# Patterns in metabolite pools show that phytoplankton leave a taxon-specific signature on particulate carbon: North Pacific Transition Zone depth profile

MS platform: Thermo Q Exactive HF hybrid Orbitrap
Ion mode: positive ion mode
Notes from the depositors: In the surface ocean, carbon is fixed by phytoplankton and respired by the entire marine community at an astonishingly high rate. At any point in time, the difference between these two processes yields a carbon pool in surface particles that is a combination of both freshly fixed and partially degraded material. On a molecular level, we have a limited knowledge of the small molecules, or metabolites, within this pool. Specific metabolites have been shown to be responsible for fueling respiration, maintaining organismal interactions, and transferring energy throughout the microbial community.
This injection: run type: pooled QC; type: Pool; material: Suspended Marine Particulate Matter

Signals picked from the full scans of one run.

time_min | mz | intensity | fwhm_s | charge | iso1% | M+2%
1.67 | 412.269 | 3.5e4 | 9 | - | - | -
1.67 | 404.207 | 3.5e4 | 4 | - | - | -
1.67 | 101.060 | 3.3e4 | 13 | - | - | -
1.67 | 117.102 | 3.2e4 | 9 | - | - | -
1.67 | 209.128 | 3.1e4 | 18 | - | - | -
1.69 | 163.075 | 9.5e4 | 8 | - | - | -
1.69 | 244.227 | 8.4e4 | 7 | - | - | -
1.69 | 239.128 | 7.6e4 | 6 | - | - | -
1.69 | 293.211 | 6.5e4 | 7 | - | - | -
1.69 | 435.311 | 5.3e4 | 5 | - | - | -
1.69 | 279.159 | 5.2e4 | 127 | - | - | -
1.69 | 205.122 | 4.1e4 | 10 | - | - | -
1.70 | 192.138 | 8.0e4 | 9 | - | - | -
1.70 | 158.154 | 6.3e4 | 22 | - | - | -
1.70 | 190.050 | 4.3e4 | 163 | - | - | -
1.70 | 264.171 | 3.7e4 | 9 | - | - | -
1.72 | 288.290 | 7.1e4 | 27 | - | - | -
1.72 | 95.050 | 4.2e4 | 10 | - | - | -
1.72 | 268.154 | 3.9e4 | 7 | - | - | -
1.73 | 234.134 | 9.4e4 | 6 | - | - | -
1.73 | 256.175 | 8.7e4 | 9 | - | - | -
1.73 | 173.081 | 8.2e4 | 6 | - | - | -
1.73 | 113.060 | 6.4e4 | 7 | - | - | -
1.75 | 356.227 | 4.3e4 | 8 | - | - | -
1.76 | 375.290 | 1.7e5 | 7 | - | - | -
1.76 | 251.185 | 8.0e4 | 5 | - | - | -
1.76 | 180.159 | 7.4e4 | 5 | - | - | -
1.76 | 419.316 | 6.0e4 | 9 | - | - | -
1.76 | 220.133 | 3.9e4 | 7 | - | - | -
1.76 | 105.034 | 3.6e4 | 10 | - | - | -
1.76 | 167.101 | 3.3e4 | 9 | - | - | -
1.78 | 149.060 | 1.2e5 | 6 | - | - | -
1.78 | 272.169 | 5.7e4 | 7 | - | - | -
1.78 | 274.274 | 5.6e4 | 17 | - | - | -
1.78 | 211.097 | 4.8e4 | 5 | - | - | -
1.78 | 365.301 | 4.2e4 | 6 | - | - | -
1.79 | 132.965 | 4.3e4 | 126 | - | - | -
1.79 | 201.113 | 3.2e4 | 4 | - | - | -
1.79 | 89.035 | 3.2e4 | 11 | - | - | -
1.79 | 119.069 | 3.2e4 | 12 | - | - | -
1.81 | 279.170 | 9.6e4 | 8 | - | - | -
1.81 | 172.153 | 4.0e4 | 6 | - | - | -
1.81 | 147.977 | 3.8e4 | 21 | - | - | -
1.81 | 109.065 | 3.3e4 | 25 | - | - | -
1.81 | 123.117 | 3.3e4 | 6 | - | - | -
1.81 | 186.222 | 3.2e4 | 12 | - | - | -
1.81 | 98.080 | 3.0e4 | 12 | - | - | -
1.81 | 229.144 | 2.9e4 | 7 | - | - | -
1.82 | 124.041 | 8.8e4 | 27 | - | - | -
1.82 | 198.185 | 6.0e4 | 12 | - | - | -
1.82 | 150.091 | 4.5e4 | 133 | - | - | -
1.82 | 197.117 | 4.3e4 | 6 | - | - | -
1.82 | 181.122 | 2.9e4 | 6 | - | - | -
1.84 | 196.170 | 1.2e5 | 6 | - | - | -
1.84 | 109.101 | 1.1e5 | 8 | - | - | -
1.84 | 149.117 | 8.1e4 | 7 | - | - | -
1.84 | 283.165 | 6.8e4 | 12 | - | - | -
1.84 | 73.065 | 6.2e4 | 7 | - | - | -
1.84 | 107.086 | 4.7e4 | 29 | - | - | -
1.84 | 332.186 | 4.1e4 | 28 | - | - | -
1.84 | 262.144 | 3.8e4 | 20 | - | - | -
1.84 | 106.065 | 3.3e4 | 19 | - | - | -
1.85 | 476.307 | 7.5e4 | 6 | - | - | -
1.85 | 121.072 | 3.5e4 | 25 | - | - | -
1.85 | 113.084 | 3.1e4 | 42 | - | - | -
1.85 | 353.352 | 2.9e4 | 23 | - | - | -
1.87 | 162.091 | 3.4e4 | 11 | - | - | -
1.87 | 184.170 | 3.3e4 | 6 | - | - | -
1.87 | 140.107 | 3.3e4 | 12 | - | - | -
1.87 | 227.509 | 2.9e4 | 35 | - | - | -
1.88 | 432.280 | 1.4e5 | 6 | - | - | -
1.90 | 241.118 | 1.4e5 | 6 | - | - | -
1.90 | 193.144 | 1.0e5 | 7 | - | - | -
1.90 | 311.020 | 6.3e4 | 27 | - | - | -
1.90 | 210.170 | 4.6e4 | 7 | - | - | -
1.90 | 261.160 | 4.4e4 | 49 | - | - | -
1.90 | 115.050 | 3.7e4 | 24 | - | - | -
1.90 | 158.118 | 3.5e4 | 19 | - | - | -
1.90 | 97.992 | 3.3e4 | 15 | - | - | -
1.90 | 133.076 | 2.9e4 | 8 | - | - | -
1.90 | 242.158 | 2.9e4 | 15 | - | - | -
1.91 | 124.041 | 6.8e4 | 10 | - | - | -
1.91 | 434.669 | 3.7e4 | 60 | - | - | -
1.93 | 305.243 | 4.9e4 | 5 | - | - | -
1.93 | 251.985 | 4.7e4 | 28 | - | - | -
1.93 | 147.080 | 3.0e4 | 5 | - | - | -
1.94 | 191.031 | 1.2e5 | 5 | - | - | -
1.94 | 327.201 | 5.6e4 | 5 | - | - | -
1.94 | 265.155 | 5.5e4 | 14 | - | - | -
1.94 | 281.222 | 4.5e4 | 6 | - | - | -
1.94 | 119.086 | 4.2e4 | 12 | - | - | -
1.94 | 225.123 | 3.1e4 | 8 | - | - | -
1.94 | 152.071 | 3.1e4 | 21 | - | - | -
1.94 | 166.109 | 3.0e4 | 8 | - | - | -
1.94 | 230.248 | 2.9e4 | 7 | - | - | -
1.96 | 165.077 | 3.7e4 | 118 | - | - | -
1.97 | 539.712 | 3.8e4 | 8 | - | - | -
1.97 | 318.170 | 2.8e4 | 9 | - | - | -
1.99 | 278.248 | 3.2e4 | 14 | - | - | -
1.99 | 135.092 | 2.9e4 | 12 | - | - | -
2.01 | 146.063 | 8.8e4 | 5 | - | - | -
2.01 | 167.107 | 7.3e4 | 14 | - | - | -
2.01 | 313.044 | 6.0e4 | 29 | - | - | -
2.01 | 263.142 | 4.7e4 | 10 | - | - | -
2.01 | 400.973 | 3.9e4 | 28 | - | - | -
2.01 | 176.093 | 3.4e4 | 85 | - | - | -
2.01 | 227.212 | 3.3e4 | 11 | - | - | -
2.01 | 314.908 | 3.2e4 | 11 | - | - | -
2.01 | 130.065 | 3.1e4 | 8 | - | - | -
2.02 | 385.110 | 1.6e5 | 6 | - | - | -
2.02 | 143.107 | 8.4e4 | 5 | - | - | -
2.02 | 124.041 | 8.0e4 | 13 | - | - | -
2.02 | 418.264 | 5.1e4 | 4 | - | - | -
2.02 | 125.096 | 4.2e4 | 14 | - | - | -
2.02 | 242.284 | 3.5e4 | 8 | - | - | -
2.02 | 236.910 | 3.1e4 | 58 | - | - | -
2.04 | 166.134 | 1.1e5 | 9 | - | - | -
2.05 | 213.094 | 1.4e5 | 14 | - | - | -
2.05 | 300.181 | 3.5e4 | 16 | - | - | -
2.05 | 214.127 | 3.1e4 | 32 | - | - | -
2.07 | 134.064 | 8.9e4 | 6 | - | - | -
2.07 | 180.102 | 8.6e4 | 7 | - | - | -
2.07 | 230.175 | 6.6e4 | 7 | - | - | -
2.07 | 212.164 | 6.4e4 | 5 | - | - | -
2.07 | 244.119 | 4.1e4 | 47 | - | - | -
2.07 | 241.004 | 4.1e4 | 23 | - | - | -
2.07 | 204.113 | 3.8e4 | 60 | - | - | -
2.07 | 173.128 | 3.7e4 | 12 | - | - | -
2.07 | 240.232 | 3.5e4 | 5 | - | - | -
2.10 | 374.239 | 4.5e4 | 5 | - | - | -
2.11 | 356.938 | 4.3e4 | 29 | - | - | -
2.11 | 183.113 | 3.5e4 | 15 | - | - | -
2.11 | 259.255 | 3.4e4 | 12 | - | - | -
2.11 | 212.895 | 2.9e4 | 10 | - | - | -
2.13 | 117.102 | 8.8e4 | 6 | - | - | -
2.13 | 222.149 | 4.7e4 | 121 | - | - | -
2.13 | 177.102 | 3.9e4 | 16 | - | - | -
2.13 | 186.222 | 3.0e4 | 11 | - | - | -
2.14 | 145.076 | 5.8e4 | 59 | - | - | -
2.14 | 302.207 | 5.3e4 | 20 | - | - | -
2.14 | 122.547 | 3.4e4 | 16 | - | - | -
2.14 | 413.778 | 3.3e4 | 7 | - | - | -
2.16 | 133.086 | 5.0e4 | 6 | - | - | -
2.16 | 218.129 | 4.1e4 | 127 | - | - | -
2.16 | 398.994 | 3.6e4 | 27 | - | - | -
2.16 | 249.125 | 3.2e4 | 13 | - | - | -
2.16 | 284.197 | 2.9e4 | 13 | - | - | -
2.17 | 456.885 | 7.6e4 | 31 | - | - | -
2.17 | 539.712 | 5.1e4 | 5 | - | - | -
2.17 | 234.912 | 4.8e4 | 104 | - | - | -
2.17 | 347.160 | 3.7e4 | 5 | - | - | -
2.17 | 166.046 | 3.4e4 | 95 | - | - | -
2.17 | 156.138 | 3.4e4 | 32 | - | - | -
2.17 | 432.238 | 2.9e4 | 10 | - | - | -
2.20 | 326.844 | 1.7e5 | 112 | - | - | -
2.20 | 155.107 | 7.3e4 | 16 | - | - | -
2.20 | 135.097 | 5.0e4 | 4 | - | - | -
2.20 | 193.002 | 3.9e4 | 18 | - | - | -
2.20 | 331.202 | 3.6e4 | 16 | - | - | -
2.22 | 198.053 | 1.3e5 | 5 | - | - | -
2.22 | 217.155 | 1.1e5 | 8 | - | - | -
2.22 | 222.053 | 1.1e5 | 4 | - | - | -
2.22 | 240.171 | 5.5e4 | 17 | - | - | -
2.22 | 223.094 | 4.6e4 | 9 | - | - | -
2.22 | 446.865 | 4.6e4 | 109 | - | - | -
2.22 | 131.162 | 3.7e4 | 18 | - | - | -
2.22 | 238.915 | 3.7e4 | 116 | - | - | -
2.23 | 244.133 | 3.5e4 | 67 | - | - | -
2.25 | 126.091 | 9.8e4 | 18 | - | - | -
2.25 | 198.149 | 6.4e4 | 5 | - | - | -
2.25 | 121.065 | 6.3e4 | 10 | - | - | -
2.25 | 97.065 | 4.7e4 | 75 | - | - | -
2.25 | 179.118 | 4.2e4 | 135 | - | - | -
2.25 | 272.150 | 3.6e4 | 34 | - | - | -
2.25 | 152.118 | 3.5e4 | 81 | - | - | -
2.25 | 147.092 | 3.2e4 | 15 | - | - | -
2.26 | 237.123 | 1.7e5 | 5 | - | - | -
2.26 | 295.165 | 1.6e5 | 5 | - | - | -
2.26 | 193.134 | 1.5e5 | 403 | - | - | -
2.26 | 123.081 | 1.5e5 | 12 | - | - | -
2.26 | 365.207 | 1.5e5 | 403 | - | - | -
2.26 | 124.076 | 1.3e5 | 8 | - | - | -
2.26 | 164.107 | 1.3e5 | 18 | - | - | -
2.26 | 262.165 | 1.2e5 | 12 | - | - | -
2.26 | 138.103 | 1.2e5 | 28 | - | - | -
2.26 | 316.285 | 1.1e5 | 5 | - | - | -
2.26 | 95.086 | 1.1e5 | 10 | - | - | -
2.26 | 181.108 | 9.9e4 | 20 | - | - | -
2.26 | 164.082 | 9.9e4 | 24 | - | - | -
2.26 | 105.070 | 9.7e4 | 8 | - | - | -
2.26 | 193.109 | 8.7e4 | 24 | - | - | -
2.26 | 229.155 | 8.7e4 | 5 | - | - | -
2.26 | 169.086 | 8.7e4 | 5 | - | - | -
2.26 | 201.112 | 8.2e4 | 5 | - | - | -
2.26 | 190.097 | 8.1e4 | 23 | - | - | -
2.26 | 196.108 | 7.5e4 | 15 | - | - | -
2.26 | 204.124 | 7.4e4 | 10 | - | - | -
2.26 | 117.070 | 7.2e4 | 13 | - | - | -
2.26 | 205.109 | 7.1e4 | 17 | - | - | -
2.26 | 264.159 | 6.6e4 | 20 | - | - | -
